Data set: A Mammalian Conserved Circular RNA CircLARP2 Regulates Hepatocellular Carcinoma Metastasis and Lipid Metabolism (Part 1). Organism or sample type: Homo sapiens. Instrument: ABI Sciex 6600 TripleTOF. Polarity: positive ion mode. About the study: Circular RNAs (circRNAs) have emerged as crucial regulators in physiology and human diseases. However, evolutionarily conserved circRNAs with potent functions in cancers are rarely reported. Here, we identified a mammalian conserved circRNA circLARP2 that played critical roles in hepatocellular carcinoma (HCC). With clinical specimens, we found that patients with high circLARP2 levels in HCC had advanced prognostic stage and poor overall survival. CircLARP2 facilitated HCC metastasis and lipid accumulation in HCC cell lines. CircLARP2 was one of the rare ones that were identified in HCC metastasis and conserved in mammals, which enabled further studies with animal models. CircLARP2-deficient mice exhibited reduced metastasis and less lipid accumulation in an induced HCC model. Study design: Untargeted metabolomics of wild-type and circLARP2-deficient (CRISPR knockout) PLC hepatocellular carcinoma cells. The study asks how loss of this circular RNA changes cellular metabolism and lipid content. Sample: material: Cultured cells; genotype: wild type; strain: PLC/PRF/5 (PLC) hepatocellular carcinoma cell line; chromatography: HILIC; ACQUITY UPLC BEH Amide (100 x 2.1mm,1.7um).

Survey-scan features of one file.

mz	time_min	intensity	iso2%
1291.1994	17.66	3.7e6	-
727.6363	17.66	3.7e6	-
523.5063	17.66	2.3e6	-
201.1634	17.66	2.2e6	-
247.2417	17.66	2.2e6	-
884.8045	17.67	2.8e7	-
858.7897	17.67	2.8e7	-
749.6185	17.67	1.9e7	-
585.5233	17.67	5.1e6	-
979.8493	17.67	4.7e6	-
257.2257	17.67	4.0e6	-
215.1790	17.67	3.7e6	-
338.3411	17.67	2.8e6	-
933.7870	17.68	1.6e7	-
655.5639	17.68	1.0e7	-
837.7297	17.68	5.2e6	-
923.8256	17.68	4.8e6	-
863.7438	17.68	4.6e6	-
889.7596	17.68	4.0e6	-
547.4708	17.68	4.0e6	-
287.2725	17.68	3.8e6	-
681.5794	17.68	3.3e6	-
663.5696	17.68	2.9e6	-
259.2417	17.68	2.7e6	-
682.5834	17.68	2.4e6	-
573.4867	17.68	2.3e6	-
775.6340	17.69	9.6e6	-
1082.9632	17.69	6.7e6	-
949.7603	17.69	3.2e6	-
911.8245	17.70	2.2e7	-
964.8652	17.70	7.8e6	-
959.8028	17.70	7.3e6	-
849.7706	17.70	5.8e6	-
875.7885	17.70	5.8e6	-
941.7894	17.70	5.8e6	-
920.8112	17.70	4.9e6	-
899.8081	17.70	4.8e6	-
885.7293	17.70	3.6e6	-
844.7415	17.70	3.1e6	-
841.7936	17.70	2.4e6	-
